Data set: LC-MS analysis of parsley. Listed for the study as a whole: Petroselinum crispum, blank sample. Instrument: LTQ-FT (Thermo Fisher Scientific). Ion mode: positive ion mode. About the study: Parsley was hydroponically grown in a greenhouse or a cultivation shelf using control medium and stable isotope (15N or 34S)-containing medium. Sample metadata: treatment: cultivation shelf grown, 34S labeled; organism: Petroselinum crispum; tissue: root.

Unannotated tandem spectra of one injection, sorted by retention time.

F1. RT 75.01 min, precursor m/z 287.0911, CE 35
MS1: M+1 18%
203.015 [100]

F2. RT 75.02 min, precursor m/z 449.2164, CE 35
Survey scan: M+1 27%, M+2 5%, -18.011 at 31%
245.203 [12]
321.240 [4]
329.224 [6]
331.347 [4]
335.274 [4]
339.252 [6]
353.266 [7]
371.227 [23]
381.223 [9]
389.212 [7]
395.236 [3]
399.345 [41]
413.218 [10]
431.271 [100]

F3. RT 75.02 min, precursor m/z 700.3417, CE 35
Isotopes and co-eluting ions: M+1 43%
235.031 [4]
274.138 [16]
310.086 [7]
373.379 [5]
391.350 [79]
427.282 [27]
468.314 [4]
553.373 [100]
571.290 [42]
625.423 [13]
682.477 [8]

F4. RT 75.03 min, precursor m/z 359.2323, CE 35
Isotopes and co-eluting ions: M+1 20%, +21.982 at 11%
148.025 [12]
172.113 [5]
188.147 [6]
193.133 [7]
205.173 [14]
272.265 [30]
282.262 [10]
296.237 [5]
300.224 [59]
314.290 [4]
324.337 [14]
341.386 [35]
342.290 [100]

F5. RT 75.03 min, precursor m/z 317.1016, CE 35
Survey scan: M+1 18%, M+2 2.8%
231.069 [9]
232.214 [15]
233.060 [100]
234.066 [34]

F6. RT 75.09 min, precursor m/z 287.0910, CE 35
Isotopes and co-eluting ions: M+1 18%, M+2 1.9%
202.985 [100]

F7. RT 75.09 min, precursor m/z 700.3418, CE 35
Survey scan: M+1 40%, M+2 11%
235.101 [4]
274.071 [16]
310.167 [7]
373.379 [5]
391.313 [82]
409.461 [4]
427.299 [24]
450.461 [3]
553.381 [100]
571.298 [35]
625.476 [17]
682.557 [8]

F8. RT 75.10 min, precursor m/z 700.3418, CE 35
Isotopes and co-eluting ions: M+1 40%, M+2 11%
274.085 [23]
310.118 [11]
373.432 [6]
391.337 [89]
392.420 [20]
427.346 [35]
428.333 [7]
553.393 [100]
554.492 [34]
571.334 [53]
572.432 [10]
625.441 [17]
626.531 [5]
682.504 [12]

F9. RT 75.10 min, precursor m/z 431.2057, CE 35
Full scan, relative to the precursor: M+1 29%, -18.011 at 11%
189.062 [11]
313.222 [13]
325.299 [17]
343.345 [12]
353.248 [50]
355.369 [16]
371.294 [48]
373.270 [12]
381.235 [39]
385.289 [14]
395.299 [22]
399.252 [16]
412.720 [16]
413.346 [100]

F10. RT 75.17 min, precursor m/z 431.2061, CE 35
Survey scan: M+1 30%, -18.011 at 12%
189.122 [11]
313.319 [10]
321.268 [10]
325.276 [15]
327.275 [10]
353.145 [44]
355.324 [14]
371.248 [44]
373.316 [12]
381.340 [33]
385.343 [14]
395.398 [14]
399.274 [14]
413.158 [100]

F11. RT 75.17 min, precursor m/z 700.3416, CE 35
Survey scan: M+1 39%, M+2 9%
274.093 [25]
310.162 [11]
373.407 [5]
391.328 [95]
392.329 [25]
427.287 [26]
428.335 [7]
553.438 [100]
554.534 [28]
571.317 [56]
572.381 [11]
625.359 [18]
626.386 [5]
682.538 [10]

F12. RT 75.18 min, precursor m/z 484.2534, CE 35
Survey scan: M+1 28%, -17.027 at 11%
227.011 [5]
306.173 [5]
341.900 [6]
353.110 [4]
371.085 [4]
380.291 [8]
381.272 [6]
431.285 [16]
443.020 [10]
449.154 [88]
452.464 [5]
460.780 [6]
466.305 [100]
475.194 [6]

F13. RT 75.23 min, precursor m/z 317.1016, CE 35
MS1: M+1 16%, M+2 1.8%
231.063 [9]
232.250 [12]
233.033 [100]

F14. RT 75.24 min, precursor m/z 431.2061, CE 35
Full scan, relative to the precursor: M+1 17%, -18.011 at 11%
189.143 [10]
241.207 [11]
321.248 [10]
325.186 [16]
353.176 [46]
355.303 [18]
371.228 [54]
373.294 [14]
381.262 [40]
385.270 [14]
395.232 [20]
399.259 [18]
412.651 [11]
413.323 [100]

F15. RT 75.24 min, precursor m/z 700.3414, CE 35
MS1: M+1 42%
274.117 [19]
310.254 [8]
373.401 [6]
391.348 [85]
392.373 [17]
427.311 [23]
428.382 [5]
553.380 [100]
554.443 [24]
571.283 [53]
572.346 [9]
625.429 [19]
656.577 [5]
682.469 [12]

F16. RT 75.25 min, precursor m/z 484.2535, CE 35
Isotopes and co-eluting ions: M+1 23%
227.076 [8]
340.964 [6]
341.860 [4]
371.281 [7]
379.024 [7]
380.181 [5]
431.210 [5]
434.165 [5]
438.263 [6]
443.212 [9]
448.526 [13]
449.382 [41]
466.225 [100]
467.361 [4]

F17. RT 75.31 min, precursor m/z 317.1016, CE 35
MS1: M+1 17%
231.046 [9]
232.205 [11]
233.050 [100]

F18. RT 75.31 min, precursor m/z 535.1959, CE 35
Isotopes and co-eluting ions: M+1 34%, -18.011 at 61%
163.024 [60]
177.085 [55]
291.054 [14]
309.204 [10]
353.162 [10]
373.066 [100]
392.251 [10]
475.993 [27]
489.114 [21]
491.346 [28]
502.251 [10]
516.719 [24]
517.379 [47]
520.174 [17]

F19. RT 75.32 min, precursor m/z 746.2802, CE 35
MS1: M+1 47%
453.469 [14]
481.428 [12]
503.352 [14]
505.589 [16]
547.542 [16]
551.471 [19]
615.545 [14]
642.252 [14]
687.526 [14]
693.102 [12]
713.520 [17]
716.507 [18]
727.556 [100]
728.659 [51]

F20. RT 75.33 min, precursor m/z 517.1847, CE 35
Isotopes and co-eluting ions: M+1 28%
177.025 [56]
199.080 [4]
291.184 [48]
295.151 [3]
323.114 [62]
355.214 [14]
393.269 [3]
471.392 [3]
485.226 [100]
499.324 [6]

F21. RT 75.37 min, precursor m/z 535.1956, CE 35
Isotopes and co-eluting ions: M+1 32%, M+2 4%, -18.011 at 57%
163.076 [53]
177.064 [44]
291.028 [8]
323.052 [9]
341.255 [10]
373.080 [100]
391.973 [5]
476.098 [22]
489.125 [16]
490.116 [6]
491.239 [12]
516.428 [11]
517.428 [25]
520.298 [8]

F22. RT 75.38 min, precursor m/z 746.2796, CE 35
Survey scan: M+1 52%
407.393 [66]
435.346 [64]
465.266 [32]
493.221 [34]
592.551 [75]
643.623 [56]
681.624 [48]
684.544 [31]
686.851 [47]
717.833 [41]
727.696 [95]
728.416 [100]
729.120 [40]
730.210 [36]

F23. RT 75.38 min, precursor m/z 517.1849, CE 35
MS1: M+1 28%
161.032 [4]
177.085 [52]
199.124 [5]
231.191 [3]
271.265 [3]
291.237 [42]
295.254 [3]
323.120 [69]
355.195 [15]
393.225 [4]
453.278 [3]
485.240 [100]
499.416 [5]

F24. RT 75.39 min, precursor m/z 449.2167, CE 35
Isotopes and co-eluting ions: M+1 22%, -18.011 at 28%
245.211 [10]
287.213 [7]
305.998 [5]
321.207 [5]
325.308 [5]
329.237 [6]
339.245 [5]
353.140 [7]
371.171 [27]
381.253 [9]
389.380 [7]
399.255 [37]
413.280 [10]
431.277 [100]

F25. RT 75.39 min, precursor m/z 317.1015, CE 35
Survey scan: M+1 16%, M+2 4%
231.062 [9]
232.181 [12]
233.059 [100]

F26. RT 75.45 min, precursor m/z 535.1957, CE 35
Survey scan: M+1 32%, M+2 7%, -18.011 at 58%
163.012 [46]
177.095 [37]
179.076 [7]
291.275 [6]
309.226 [6]
323.161 [10]
341.176 [10]
373.111 [100]
476.157 [12]
489.238 [14]
491.077 [19]
516.370 [7]
517.307 [16]
520.201 [9]

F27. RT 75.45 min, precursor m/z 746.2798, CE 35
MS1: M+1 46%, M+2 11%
406.329 [23]
407.350 [30]
419.338 [23]
423.166 [25]
501.525 [21]
505.587 [23]
592.445 [100]
642.266 [24]
643.643 [36]
671.540 [39]
689.654 [23]
711.816 [25]
727.535 [83]
728.652 [21]

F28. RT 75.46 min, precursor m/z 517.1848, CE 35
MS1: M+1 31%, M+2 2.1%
161.059 [3]
163.016 [3]
177.005 [53]
199.090 [5]
291.245 [41]
323.126 [59]
355.094 [14]
393.278 [5]
453.188 [3]
485.274 [100]
499.365 [4]

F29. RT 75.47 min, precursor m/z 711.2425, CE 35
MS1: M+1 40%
259.105 [13]
263.225 [9]
291.189 [100]
323.238 [95]
355.121 [23]
387.408 [9]
485.355 [13]
517.189 [84]
518.552 [16]
565.596 [9]
589.059 [12]
637.297 [9]
692.639 [15]
693.588 [17]

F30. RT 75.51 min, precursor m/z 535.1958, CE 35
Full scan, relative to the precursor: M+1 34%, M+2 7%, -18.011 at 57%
163.025 [91]
177.120 [84]
291.140 [33]
309.325 [28]
323.169 [28]
341.089 [40]
373.172 [91]
374.144 [90]
421.138 [29]
477.436 [44]
491.457 [30]
492.385 [41]
517.284 [100]
518.386 [64]

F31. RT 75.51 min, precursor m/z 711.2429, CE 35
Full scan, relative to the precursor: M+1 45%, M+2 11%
271.082 [9]
291.168 [100]
323.221 [71]
355.244 [15]
442.276 [9]
485.007 [8]
513.421 [9]
517.090 [71]
540.433 [8]
649.227 [9]
650.497 [9]
651.477 [8]
692.605 [28]
693.485 [35]

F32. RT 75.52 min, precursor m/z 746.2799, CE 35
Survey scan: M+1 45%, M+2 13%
284.197 [23]
325.373 [26]
451.332 [34]
536.600 [25]
590.652 [24]
592.422 [87]
607.529 [35]
615.199 [23]
617.270 [34]
673.829 [27]
682.552 [25]
714.330 [23]
728.565 [81]
729.678 [100]

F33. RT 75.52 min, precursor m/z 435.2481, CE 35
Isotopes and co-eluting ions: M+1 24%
254.245 [9]
265.176 [3]
289.216 [4]
306.222 [9]
322.146 [3]
339.364 [5]
348.267 [4]
365.189 [4]
386.324 [7]
390.330 [7]
403.288 [100]
417.238 [13]
418.311 [4]

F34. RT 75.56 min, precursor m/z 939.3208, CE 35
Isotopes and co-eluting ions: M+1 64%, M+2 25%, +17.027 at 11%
630.693 [36]
696.356 [56]
710.637 [37]
747.144 [39]
781.485 [46]
792.581 [44]
793.909 [36]
800.728 [63]
809.430 [46]
861.421 [37]
877.611 [37]
894.627 [38]
920.490 [100]
921.487 [99]

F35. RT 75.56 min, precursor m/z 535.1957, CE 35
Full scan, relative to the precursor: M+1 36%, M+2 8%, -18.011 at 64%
163.076 [44]
177.059 [35]
340.807 [21]
342.138 [21]
368.210 [28]
373.036 [81]
374.155 [90]
384.095 [19]
421.304 [20]
429.888 [27]
448.448 [23]
475.337 [24]
517.377 [72]
518.445 [100]

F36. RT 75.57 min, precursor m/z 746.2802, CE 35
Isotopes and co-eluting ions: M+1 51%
404.429 [21]
429.081 [18]
475.419 [17]
498.596 [22]
536.428 [19]
564.767 [21]
592.464 [100]
644.253 [18]
648.608 [33]
686.508 [19]
715.668 [19]
729.062 [81]
729.878 [37]
730.643 [19]

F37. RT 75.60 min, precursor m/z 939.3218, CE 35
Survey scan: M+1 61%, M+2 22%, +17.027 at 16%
345.993 [26]
498.988 [23]
502.749 [15]
569.653 [16]
629.435 [40]
697.521 [24]
791.613 [25]
792.497 [18]
802.678 [17]
819.676 [20]
838.419 [16]
906.628 [21]
920.542 [100]
921.416 [33]

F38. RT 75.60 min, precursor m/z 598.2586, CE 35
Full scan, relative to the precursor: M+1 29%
295.160 [5]
355.186 [5]
386.253 [13]
398.255 [6]
404.325 [7]
414.250 [6]
430.145 [6]
437.336 [11]
463.350 [13]
491.238 [16]
523.318 [18]
548.337 [13]
565.588 [10]
566.431 [100]

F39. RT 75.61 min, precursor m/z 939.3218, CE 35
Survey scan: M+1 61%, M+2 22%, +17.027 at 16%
539.358 [13]
543.156 [12]
635.360 [40]
645.362 [12]
663.399 [26]
680.919 [20]
737.124 [9]
755.293 [26]
765.276 [10]
773.296 [9]
783.320 [24]
800.722 [100]
921.474 [25]
922.445 [9]

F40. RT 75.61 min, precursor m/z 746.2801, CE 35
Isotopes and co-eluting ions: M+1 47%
363.331 [19]
391.423 [18]
445.316 [18]
571.606 [26]
592.468 [38]
607.574 [34]
618.048 [22]
674.370 [26]
685.824 [18]
710.780 [45]
728.470 [100]
729.633 [89]
730.556 [33]
737.764 [19]

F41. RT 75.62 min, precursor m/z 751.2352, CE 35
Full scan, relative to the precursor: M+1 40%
395.171 [9]
557.218 [100]
707.391 [34]

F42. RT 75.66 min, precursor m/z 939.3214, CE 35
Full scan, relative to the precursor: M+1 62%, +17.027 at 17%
394.359 [23]
488.261 [23]
580.957 [29]
597.417 [25]
732.283 [23]
771.616 [29]
791.333 [24]
811.547 [35]
818.415 [48]
823.051 [23]
894.703 [34]
920.057 [44]
920.788 [100]
921.676 [51]

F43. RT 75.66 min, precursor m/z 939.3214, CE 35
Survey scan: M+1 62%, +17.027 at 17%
543.390 [13]
635.271 [65]
645.211 [36]
663.266 [34]
680.816 [17]
755.344 [65]
772.619 [13]
782.910 [32]
783.541 [18]
800.368 [41]
801.039 [100]
819.173 [9]
920.908 [30]
921.798 [10]

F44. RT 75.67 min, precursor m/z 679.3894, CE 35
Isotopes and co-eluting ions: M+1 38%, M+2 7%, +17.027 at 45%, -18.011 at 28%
373.321 [32]
446.300 [28]
457.258 [31]
489.255 [23]
537.419 [22]
551.634 [26]
552.244 [33]
577.694 [16]
619.602 [20]
623.834 [20]
630.589 [17]
633.806 [18]
660.708 [100]
661.585 [52]

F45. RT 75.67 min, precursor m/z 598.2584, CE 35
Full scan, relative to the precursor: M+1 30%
295.056 [6]
362.263 [5]
386.240 [11]
398.195 [6]
404.219 [8]
414.305 [6]
430.139 [8]
437.342 [11]
446.308 [5]
463.346 [12]
491.288 [16]
523.378 [18]
548.342 [11]
566.300 [100]

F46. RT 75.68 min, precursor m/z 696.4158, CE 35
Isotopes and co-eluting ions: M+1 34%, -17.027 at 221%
347.017 [19]
470.390 [18]
537.465 [19]
573.475 [18]
603.937 [28]
605.547 [45]
624.032 [21]
636.743 [83]
640.522 [22]
649.999 [26]
659.836 [18]
663.557 [19]
664.627 [33]
678.719 [100]

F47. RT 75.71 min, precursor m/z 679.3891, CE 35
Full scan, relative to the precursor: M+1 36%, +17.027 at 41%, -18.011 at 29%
330.926 [21]
413.070 [16]
530.399 [28]
551.649 [15]
574.040 [16]
591.572 [22]
592.588 [16]
595.187 [23]
617.537 [18]
619.685 [18]
635.017 [15]
647.387 [16]
660.586 [42]
661.494 [100]

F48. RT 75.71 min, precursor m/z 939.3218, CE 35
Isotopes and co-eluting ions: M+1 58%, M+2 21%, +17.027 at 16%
543.389 [9]
635.396 [42]
645.188 [19]
663.139 [25]
680.987 [10]
755.237 [42]
765.376 [7]
773.209 [16]
783.126 [25]
800.854 [100]
879.760 [8]
921.135 [9]
921.869 [11]
922.491 [14]

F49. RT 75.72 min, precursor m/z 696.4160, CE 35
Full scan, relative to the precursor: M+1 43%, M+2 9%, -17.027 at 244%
332.170 [15]
360.295 [35]
569.085 [17]
603.665 [19]
605.522 [41]
608.423 [23]
617.620 [27]
623.399 [19]
635.724 [13]
636.524 [100]
637.805 [19]
664.149 [32]
677.862 [39]
678.668 [15]

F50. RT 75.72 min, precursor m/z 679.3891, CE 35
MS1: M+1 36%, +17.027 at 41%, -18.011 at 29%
465.485 [18]
477.667 [11]
509.418 [10]
514.695 [11]
517.399 [14]
521.644 [10]
607.285 [11]
636.501 [18]
642.312 [11]
644.644 [13]
648.201 [23]
661.290 [11]
662.289 [100]
670.657 [18]

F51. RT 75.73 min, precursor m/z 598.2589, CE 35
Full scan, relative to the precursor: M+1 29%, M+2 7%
295.204 [7]
355.231 [5]
362.226 [6]
386.410 [11]
398.226 [8]
404.223 [8]
430.056 [7]
437.314 [15]
463.396 [13]
491.385 [13]
523.325 [18]
548.392 [11]
566.431 [100]
580.445 [6]

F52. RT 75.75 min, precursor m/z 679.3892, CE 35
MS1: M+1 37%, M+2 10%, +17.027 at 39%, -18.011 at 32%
316.326 [47]
359.145 [24]
502.650 [24]
546.761 [17]
551.514 [30]
579.970 [17]
614.474 [37]
620.101 [18]
635.865 [37]
642.348 [28]
643.045 [19]
646.343 [34]
660.650 [100]
661.480 [84]

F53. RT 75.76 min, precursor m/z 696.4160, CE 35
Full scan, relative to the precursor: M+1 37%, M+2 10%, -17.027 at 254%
316.224 [7]
360.205 [10]
567.231 [16]
590.574 [9]
605.508 [13]
608.683 [13]
609.470 [8]
617.408 [12]
636.499 [100]
637.596 [21]
677.546 [17]
678.382 [35]
679.554 [11]
682.140 [7]

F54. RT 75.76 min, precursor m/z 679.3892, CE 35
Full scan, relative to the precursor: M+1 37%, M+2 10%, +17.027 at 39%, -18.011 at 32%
397.383 [12]
425.338 [14]
465.256 [36]
477.573 [15]
504.526 [21]
551.371 [13]
552.799 [14]
598.845 [23]
616.725 [16]
634.036 [18]
652.734 [16]
661.623 [35]
662.337 [100]
663.425 [19]

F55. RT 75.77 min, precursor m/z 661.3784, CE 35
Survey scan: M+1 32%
317.295 [8]
329.375 [10]
337.294 [69]
353.379 [21]
371.429 [26]
389.376 [19]
407.380 [9]
421.370 [9]
427.436 [18]
445.416 [64]
463.399 [53]
481.357 [100]
499.400 [22]
643.244 [14]

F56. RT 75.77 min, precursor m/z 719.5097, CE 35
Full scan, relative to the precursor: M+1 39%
260.306 [11]
345.377 [93]
484.403 [5]
535.612 [3]
573.581 [4]
604.607 [6]
605.679 [10]
617.495 [7]
618.577 [12]
636.535 [100]
687.649 [7]
701.752 [11]

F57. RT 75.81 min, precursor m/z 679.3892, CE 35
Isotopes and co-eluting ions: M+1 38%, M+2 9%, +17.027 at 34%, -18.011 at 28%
374.260 [13]
484.388 [12]
531.675 [14]
550.920 [27]
584.458 [20]
600.082 [13]
605.365 [48]
636.336 [14]
637.806 [13]
641.458 [19]
661.726 [39]
662.549 [100]
666.742 [19]
670.965 [35]

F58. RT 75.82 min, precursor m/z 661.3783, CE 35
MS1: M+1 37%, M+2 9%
337.366 [67]
347.377 [9]
353.322 [22]
371.350 [29]
379.377 [10]
389.370 [10]
407.401 [14]
421.369 [12]
427.419 [19]
445.455 [85]
463.387 [59]
481.360 [100]
499.381 [23]
643.516 [16]

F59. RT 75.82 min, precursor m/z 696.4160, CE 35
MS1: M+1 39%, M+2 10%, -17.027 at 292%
536.313 [26]
605.564 [37]
606.538 [33]
609.095 [39]
613.698 [49]
636.086 [60]
636.725 [100]
637.647 [66]
638.560 [40]
660.452 [36]
665.296 [23]
678.497 [67]
679.499 [98]
686.158 [58]

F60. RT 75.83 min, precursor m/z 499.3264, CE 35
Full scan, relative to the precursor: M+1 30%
245.211 [10]
263.271 [14]
305.375 [7]
317.229 [8]
335.322 [9]
337.314 [100]
353.397 [16]
371.400 [21]
389.377 [11]
407.375 [9]
427.392 [7]
445.488 [35]
463.436 [31]
481.299 [57]

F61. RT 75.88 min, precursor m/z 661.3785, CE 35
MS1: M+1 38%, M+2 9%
263.325 [9]
337.303 [66]
347.243 [9]
353.296 [20]
371.286 [29]
389.340 [16]
407.294 [10]
421.504 [16]
427.370 [15]
445.359 [72]
463.361 [60]
481.371 [100]
499.333 [16]
643.521 [10]

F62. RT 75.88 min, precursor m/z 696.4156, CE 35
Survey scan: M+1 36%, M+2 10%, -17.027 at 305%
360.447 [17]
465.569 [10]
499.483 [13]
510.328 [30]
535.525 [8]
573.951 [10]
636.492 [100]
637.643 [21]
653.641 [9]
664.600 [13]
665.657 [13]
668.844 [10]
678.739 [32]
679.520 [18]

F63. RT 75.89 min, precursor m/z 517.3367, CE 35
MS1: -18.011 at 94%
177.041 [28]
269.243 [9]
291.319 [24]
323.142 [60]
337.248 [8]
359.417 [92]
371.297 [22]
425.813 [11]
435.951 [11]
457.541 [28]
475.277 [15]
481.303 [20]
485.353 [59]
499.501 [100]

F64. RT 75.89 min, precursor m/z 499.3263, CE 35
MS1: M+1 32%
245.258 [8]
263.322 [15]
317.369 [6]
329.367 [7]
337.308 [100]
347.411 [5]
353.428 [15]
371.333 [20]
389.368 [10]
407.408 [7]
427.470 [7]
445.457 [37]
463.377 [32]
481.348 [47]

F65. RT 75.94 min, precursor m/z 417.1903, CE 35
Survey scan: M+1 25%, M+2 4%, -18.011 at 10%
169.085 [33]
203.100 [40]
213.163 [46]
223.203 [35]
227.179 [38]
241.247 [58]
245.178 [58]
305.301 [38]
319.191 [38]
329.318 [37]
333.249 [100]
357.239 [40]
389.191 [49]
399.199 [90]

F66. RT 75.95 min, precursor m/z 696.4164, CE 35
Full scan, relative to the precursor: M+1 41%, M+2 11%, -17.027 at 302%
360.238 [26]
404.383 [25]
510.512 [58]
605.527 [22]
606.659 [24]
608.730 [21]
618.663 [24]
626.536 [31]
636.659 [100]
637.504 [32]
653.147 [21]
661.726 [29]
678.528 [63]
679.577 [81]

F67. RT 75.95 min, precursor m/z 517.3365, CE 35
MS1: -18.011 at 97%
177.026 [29]
291.177 [16]
323.258 [34]
355.261 [14]
359.386 [43]
455.293 [7]
457.450 [12]
473.335 [9]
475.360 [26]
481.435 [21]
482.530 [10]
485.240 [61]
499.268 [100]
500.112 [14]

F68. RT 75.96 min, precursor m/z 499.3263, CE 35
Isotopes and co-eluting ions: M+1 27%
201.043 [5]
263.244 [14]
305.344 [6]
317.270 [5]
329.329 [7]
335.352 [6]
337.342 [100]
353.362 [17]
371.397 [22]
407.338 [7]
427.445 [6]
445.468 [42]
463.327 [31]
481.391 [51]

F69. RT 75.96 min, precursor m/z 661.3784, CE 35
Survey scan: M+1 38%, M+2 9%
337.321 [59]
353.342 [21]
371.363 [28]
379.368 [12]
389.458 [16]
407.316 [11]
421.331 [19]
427.458 [12]
445.349 [61]
446.478 [16]
463.358 [57]
481.316 [100]
499.386 [21]
643.313 [11]

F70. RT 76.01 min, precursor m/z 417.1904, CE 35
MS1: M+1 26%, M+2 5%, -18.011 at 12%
169.082 [37]
171.055 [37]
185.096 [32]
203.099 [61]
213.189 [39]
227.236 [55]
241.205 [71]
245.174 [75]
319.202 [40]
329.255 [61]
333.158 [100]
357.310 [49]
389.364 [52]
399.291 [79]

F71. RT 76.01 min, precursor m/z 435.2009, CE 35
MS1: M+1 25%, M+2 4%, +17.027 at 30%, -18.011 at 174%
205.146 [10]
231.111 [4]
245.147 [7]
259.158 [7]
269.177 [4]
293.058 [7]
309.193 [35]
339.320 [7]
347.188 [8]
375.205 [4]
389.301 [6]
399.203 [7]
403.325 [5]
417.244 [100]

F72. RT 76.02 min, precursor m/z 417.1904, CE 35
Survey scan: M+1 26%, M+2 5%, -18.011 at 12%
157.093 [32]
203.156 [44]
213.131 [40]
223.135 [31]
227.128 [41]
241.307 [57]
245.107 [73]
293.177 [34]
319.262 [39]
329.211 [67]
333.178 [100]
357.256 [55]
389.281 [45]
399.278 [75]

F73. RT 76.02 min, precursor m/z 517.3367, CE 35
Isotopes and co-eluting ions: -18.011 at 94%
177.044 [22]
291.113 [38]
323.106 [32]
443.339 [15]
453.144 [14]
457.285 [100]
458.348 [13]
471.308 [19]
475.330 [58]
476.367 [17]
481.446 [26]
485.272 [43]
498.792 [13]
499.532 [76]

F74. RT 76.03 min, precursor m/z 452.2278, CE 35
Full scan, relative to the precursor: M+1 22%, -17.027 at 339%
360.438 [3]
399.234 [4]
417.270 [77]
433.653 [9]
434.961 [100]

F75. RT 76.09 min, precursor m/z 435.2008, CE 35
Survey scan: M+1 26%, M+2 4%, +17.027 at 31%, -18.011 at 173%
205.115 [11]
231.119 [5]
245.179 [7]
259.204 [7]
283.088 [4]
293.143 [7]
309.136 [41]
339.192 [6]
347.310 [8]
375.384 [5]
389.303 [5]
399.300 [7]
407.363 [5]
417.236 [100]

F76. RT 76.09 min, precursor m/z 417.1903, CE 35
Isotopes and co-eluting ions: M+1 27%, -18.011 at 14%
185.160 [34]
203.156 [46]
213.022 [45]
227.094 [48]
241.102 [60]
245.144 [86]
281.179 [34]
293.194 [33]
319.163 [41]
329.191 [78]
333.161 [100]
357.223 [65]
389.283 [52]
399.231 [82]

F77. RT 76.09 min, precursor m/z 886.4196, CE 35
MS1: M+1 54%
323.244 [28]
371.420 [21]
545.769 [25]
551.384 [21]
600.582 [26]
644.670 [28]
705.674 [30]
711.322 [31]
779.635 [37]
792.192 [21]
842.062 [23]
849.449 [42]
867.628 [100]
868.656 [51]

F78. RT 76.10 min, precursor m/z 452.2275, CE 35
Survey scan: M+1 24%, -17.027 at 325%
399.317 [5]
417.248 [90]
433.303 [4]
434.319 [29]
435.003 [100]

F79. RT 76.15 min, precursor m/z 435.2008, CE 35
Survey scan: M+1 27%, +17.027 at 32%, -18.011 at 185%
205.106 [12]
231.083 [5]
245.217 [7]
259.154 [7]
291.175 [4]
293.243 [8]
309.217 [35]
339.190 [7]
347.317 [7]
375.301 [7]
389.352 [8]
399.358 [5]
407.222 [4]
417.214 [100]

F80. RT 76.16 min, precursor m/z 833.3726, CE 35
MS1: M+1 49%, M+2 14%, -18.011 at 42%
603.479 [46]
619.587 [11]
643.412 [10]
657.426 [31]
661.483 [27]
705.433 [17]
707.491 [15]
715.324 [11]
735.520 [9]
745.490 [12]
773.512 [53]
797.461 [13]
805.628 [27]
815.498 [100]

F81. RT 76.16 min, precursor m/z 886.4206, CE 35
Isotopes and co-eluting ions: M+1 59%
451.762 [31]
531.551 [36]
535.287 [49]
612.361 [29]
625.623 [55]
648.674 [38]
652.035 [32]
699.671 [28]
728.305 [100]
756.790 [48]
841.444 [99]
854.772 [80]
867.499 [46]
868.473 [93]

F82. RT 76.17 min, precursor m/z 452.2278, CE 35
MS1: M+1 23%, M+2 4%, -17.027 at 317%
399.238 [4]
417.161 [71]
433.276 [4]
434.122 [8]
434.917 [100]

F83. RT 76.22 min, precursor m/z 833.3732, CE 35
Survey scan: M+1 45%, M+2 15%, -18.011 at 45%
603.489 [43]
619.444 [9]
643.470 [13]
657.527 [41]
661.497 [30]
705.454 [15]
707.488 [11]
715.581 [11]
732.483 [7]
735.478 [8]
773.485 [50]
797.532 [12]
805.467 [19]
815.558 [100]

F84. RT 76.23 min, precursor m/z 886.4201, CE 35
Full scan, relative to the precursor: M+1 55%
320.199 [59]
339.336 [46]
389.294 [60]
422.406 [47]
507.529 [50]
562.870 [54]
693.427 [71]
718.441 [48]
720.911 [100]
724.628 [66]
738.899 [52]
768.714 [59]
826.350 [59]
835.532 [44]

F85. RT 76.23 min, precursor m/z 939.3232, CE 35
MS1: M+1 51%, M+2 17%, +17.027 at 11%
371.459 [18]
577.450 [26]
615.037 [18]
635.494 [23]
678.109 [14]
743.682 [21]
800.010 [26]
810.606 [16]
818.190 [34]
822.311 [15]
920.605 [100]
921.496 [54]
922.152 [14]
924.543 [17]

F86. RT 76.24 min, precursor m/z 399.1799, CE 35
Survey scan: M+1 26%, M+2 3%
167.081 [17]
169.093 [18]
181.152 [18]
209.178 [26]
223.134 [36]
227.242 [22]
241.220 [100]
281.219 [16]
303.184 [15]
311.269 [31]
337.313 [22]
339.245 [17]
353.245 [30]
381.217 [54]

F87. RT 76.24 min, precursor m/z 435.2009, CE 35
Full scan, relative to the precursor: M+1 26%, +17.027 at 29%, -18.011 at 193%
205.122 [26]
245.175 [18]
254.992 [9]
259.208 [16]
269.174 [10]
293.103 [16]
309.149 [77]
339.219 [19]
347.205 [19]
375.231 [14]
389.308 [13]
407.261 [9]
417.264 [100]
418.307 [15]

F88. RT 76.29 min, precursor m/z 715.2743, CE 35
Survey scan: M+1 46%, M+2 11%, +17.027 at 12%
409.395 [10]
455.348 [12]
457.345 [9]
485.365 [12]
513.669 [11]
539.346 [10]
543.660 [10]
579.396 [11]
584.394 [10]
655.463 [23]
673.962 [12]
679.939 [10]
696.490 [12]
697.412 [100]

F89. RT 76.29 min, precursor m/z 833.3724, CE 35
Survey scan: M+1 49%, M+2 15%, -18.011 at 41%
585.502 [8]
603.492 [41]
619.444 [8]
639.560 [8]
657.482 [36]
661.486 [25]
705.465 [14]
707.374 [13]
715.624 [12]
773.443 [56]
787.611 [11]
797.568 [10]
805.468 [23]
815.562 [100]

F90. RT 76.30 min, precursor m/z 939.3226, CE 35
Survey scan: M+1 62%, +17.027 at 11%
381.193 [34]
498.535 [28]
560.895 [42]
563.643 [43]
634.742 [27]
661.820 [29]
681.363 [39]
697.726 [29]
746.702 [28]
800.101 [46]
813.562 [30]
818.216 [50]
920.420 [100]
921.877 [71]

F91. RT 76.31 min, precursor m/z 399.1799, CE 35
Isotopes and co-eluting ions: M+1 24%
167.135 [19]
183.016 [14]
209.114 [28]
213.105 [14]
223.118 [38]
227.124 [24]
241.117 [100]
253.133 [14]
281.262 [16]
303.284 [18]
311.198 [39]
337.284 [23]
353.415 [26]
381.199 [61]
